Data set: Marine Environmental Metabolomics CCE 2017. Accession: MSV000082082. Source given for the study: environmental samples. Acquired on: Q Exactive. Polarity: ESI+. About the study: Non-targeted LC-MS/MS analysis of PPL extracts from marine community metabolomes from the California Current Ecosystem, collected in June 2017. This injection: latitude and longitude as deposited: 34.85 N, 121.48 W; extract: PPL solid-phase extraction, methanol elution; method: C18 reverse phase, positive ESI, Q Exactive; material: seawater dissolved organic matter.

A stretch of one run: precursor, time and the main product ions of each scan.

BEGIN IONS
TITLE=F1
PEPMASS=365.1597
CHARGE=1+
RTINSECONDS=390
227.107 311
241.123 334
245.118 303
259.133 423
287.128 401
301.143 459
301.179 297
305.138 288
319.154 412
329.138 300
329.175 296
347.150 468
347.187 283
365.159 999
END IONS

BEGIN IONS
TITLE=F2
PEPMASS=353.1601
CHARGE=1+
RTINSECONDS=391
173.096 512
187.113 573
215.107 603
229.123 800
247.133 609
257.118 635
275.127 918
289.144 739
293.139 579
307.154 581
317.137 681
335.149 999
335.186 501
353.159 884
END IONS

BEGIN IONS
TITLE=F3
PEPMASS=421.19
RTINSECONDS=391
227.108 170
241.123 197
269.154 210
283.133 176
297.149 227
311.164 200
315.159 157
325.143 167
339.160 180
343.155 300
357.170 229
385.163 181
403.178 406
421.188 999
END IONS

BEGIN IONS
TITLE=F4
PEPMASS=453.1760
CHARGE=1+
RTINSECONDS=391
189.091 144
269.118 177
283.133 131
287.128 139
297.112 199
315.123 151
315.159 132
329.140 135
343.118 144
343.150 139
357.134 138
357.173 138
375.142 177
453.178 999
END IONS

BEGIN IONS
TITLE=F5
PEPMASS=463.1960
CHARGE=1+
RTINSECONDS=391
107.086 550
223.112 530
253.122 497
255.139 581
325.144 525
339.160 500
353.176 514
367.155 587
385.166 586
427.174 644
431.132 676
431.176 563
445.188 999
447.348 576
END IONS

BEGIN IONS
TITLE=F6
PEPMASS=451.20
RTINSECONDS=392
227.107 387
271.133 458
313.143 448
327.159 397
355.154 467
369.171 408
373.168 525
387.182 539
415.175 448
419.132 425
419.173 395
433.191 419
447.347 375
451.205 999
END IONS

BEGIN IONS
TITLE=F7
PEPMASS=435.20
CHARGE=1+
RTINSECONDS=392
157.102 483
237.129 457
241.123 469
283.134 578
297.148 470
311.128 485
311.164 519
329.174 477
357.134 553
357.171 513
371.188 696
399.182 742
403.135 707
417.200 999
END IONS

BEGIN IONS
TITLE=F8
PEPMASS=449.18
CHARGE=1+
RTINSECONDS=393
95.049 72
133.101 77
161.096 77
283.133 71
311.128 101
367.191 72
371.147 96
385.165 72
385.210 112
403.176 82
417.156 82
431.166 171
447.347 106
449.186 999
END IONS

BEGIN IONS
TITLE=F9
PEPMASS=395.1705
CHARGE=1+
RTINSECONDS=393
215.107 277
229.122 350
243.138 340
257.117 342
271.133 412
289.144 269
299.128 362
317.139 557
331.154 419
349.164 316
359.149 335
363.145 299
377.158 445
395.169 999
END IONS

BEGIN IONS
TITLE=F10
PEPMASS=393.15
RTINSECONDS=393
199.112 142
227.108 145
241.123 165
255.138 151
269.118 139
287.128 169
301.144 157
315.123 203
329.176 189
357.171 140
361.129 143
375.144 180
375.182 203
393.153 999
END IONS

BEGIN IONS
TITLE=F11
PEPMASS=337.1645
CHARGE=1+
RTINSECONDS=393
171.117 446
175.112 428
203.107 518
213.128 414
231.102 421
231.138 517
245.154 534
259.133 445
273.149 664
277.107 584
291.159 571
301.143 503
319.155 999
337.165 999
END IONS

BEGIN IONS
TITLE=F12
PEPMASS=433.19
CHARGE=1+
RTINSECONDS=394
109.065 91
157.101 97
173.097 88
281.154 102
323.164 85
327.160 87
355.155 107
369.170 133
373.167 87
387.182 98
397.165 92
401.164 107
415.177 210
433.196 999
END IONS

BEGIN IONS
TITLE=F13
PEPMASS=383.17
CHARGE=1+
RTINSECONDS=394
157.102 714
189.091 624
203.107 664
217.123 625
227.107 582
231.102 638
245.118 880
259.133 748
273.112 597
287.128 999
305.138 999
319.155 678
351.145 628
365.158 650
END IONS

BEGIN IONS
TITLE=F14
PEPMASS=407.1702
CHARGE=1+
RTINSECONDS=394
241.123 150
269.119 153
269.152 132
283.133 156
301.144 171
311.128 148
315.160 146
329.139 245
343.155 156
343.192 161
361.166 145
375.144 167
389.156 253
407.170 999
END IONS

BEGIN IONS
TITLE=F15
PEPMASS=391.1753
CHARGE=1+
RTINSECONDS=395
149.024 999
161.097 92
171.117 99
197.133 103
267.138 115
295.133 97
313.143 151
327.160 164
331.155 115
341.140 92
345.171 150
355.155 121
373.166 244
391.176 661
END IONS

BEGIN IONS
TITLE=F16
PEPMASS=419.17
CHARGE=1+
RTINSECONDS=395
215.107 69
225.128 73
253.124 67
281.154 66
295.169 67
313.144 75
341.138 83
355.156 93
355.190 72
373.163 98
387.144 86
401.156 125
401.206 87
419.169 999
END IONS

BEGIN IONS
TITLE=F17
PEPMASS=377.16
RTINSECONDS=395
211.113 118
253.123 132
271.133 157
285.149 168
299.127 140
299.164 115
313.143 201
313.180 136
317.139 160
331.154 213
345.134 122
359.149 238
359.188 139
377.159 999
END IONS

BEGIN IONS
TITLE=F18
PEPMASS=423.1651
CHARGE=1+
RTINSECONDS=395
257.118 113
271.133 124
285.113 128
299.128 122
299.165 114
327.160 155
345.135 141
345.168 124
359.157 119
359.187 161
387.183 132
391.137 145
405.199 153
423.164 999
END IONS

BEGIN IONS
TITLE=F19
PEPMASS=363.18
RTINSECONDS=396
171.117 303
199.112 321
257.117 368
257.154 317
271.133 324
271.168 367
285.149 340
299.164 611
317.139 333
317.175 371
327.160 463
345.134 366
345.171 869
363.181 999
END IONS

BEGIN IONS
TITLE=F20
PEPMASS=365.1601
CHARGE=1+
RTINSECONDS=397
171.117 297
199.112 293
227.108 326
241.123 312
245.118 260
259.133 326
273.149 250
287.128 435
301.143 401
305.139 306
319.155 371
347.149 496
347.187 401
365.160 999
END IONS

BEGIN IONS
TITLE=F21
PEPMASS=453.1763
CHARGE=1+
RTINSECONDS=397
119.086 146
157.101 134
255.102 150
297.147 154
301.107 137
311.164 155
315.123 149
329.138 156
357.133 158
357.171 138
375.140 144
435.163 137
447.347 164
453.177 999
END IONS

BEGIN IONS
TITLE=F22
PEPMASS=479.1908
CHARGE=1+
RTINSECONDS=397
75.044 121
81.070 167
93.055 213
132.045 271
133.048 151
135.081 130
135.102 119
227.108 126
383.150 119
401.157 147
443.168 112
447.347 111
461.176 122
479.192 999
END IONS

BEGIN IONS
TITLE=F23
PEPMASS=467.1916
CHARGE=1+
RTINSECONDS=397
109.065 222
161.096 242
283.133 256
311.128 287
325.143 237
329.139 310
343.155 234
357.134 296
371.149 230
389.162 308
403.176 220
447.347 286
449.183 249
467.194 999
END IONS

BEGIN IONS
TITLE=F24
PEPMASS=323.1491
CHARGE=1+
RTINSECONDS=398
159.117 455
171.117 466
199.112 515
203.107 584
217.123 730
231.139 554
245.117 713
259.133 660
263.128 463
277.144 761
287.128 470
305.138 922
305.175 562
323.149 999
END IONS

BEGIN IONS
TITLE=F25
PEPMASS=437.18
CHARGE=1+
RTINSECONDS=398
211.112 791
227.144 727
267.138 802
271.133 760
299.128 878
313.143 798
317.139 735
327.160 859
341.139 925
359.150 999
373.166 791
387.144 717
405.156 815
419.163 997
END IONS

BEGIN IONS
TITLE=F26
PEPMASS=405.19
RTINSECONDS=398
281.153 332
299.127 297
299.164 288
323.164 310
327.160 377
341.139 257
341.176 403
345.171 256
359.187 386
369.171 309
373.129 373
387.138 324
387.183 616
405.194 999
END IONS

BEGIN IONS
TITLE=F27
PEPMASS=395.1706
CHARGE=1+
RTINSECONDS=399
215.107 333
229.122 278
257.118 344
271.133 427
289.144 286
299.128 409
303.123 324
317.139 472
331.155 497
345.135 284
359.150 346
363.146 295
377.160 490
395.169 999
END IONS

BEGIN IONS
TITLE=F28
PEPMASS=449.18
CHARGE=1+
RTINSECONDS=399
119.086 77
157.101 78
255.138 86
269.118 77
311.127 84
325.144 95
353.138 99
371.147 98
385.164 77
403.171 92
417.157 87
431.160 112
447.348 78
449.186 999
END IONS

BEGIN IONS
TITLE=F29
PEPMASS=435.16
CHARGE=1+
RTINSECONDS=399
107.086 90
157.102 77
269.116 82
283.132 84
311.163 90
353.176 87
357.132 107
371.185 113
375.143 79
399.183 81
403.131 77
417.141 88
417.199 133
435.161 999
END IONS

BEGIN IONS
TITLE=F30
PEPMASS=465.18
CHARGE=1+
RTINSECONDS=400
107.086 106
173.096 105
199.112 105
211.112 100
281.117 127
295.133 105
327.123 105
369.134 100
369.171 102
387.143 115
433.151 139
447.213 124
447.348 104
465.174 999
END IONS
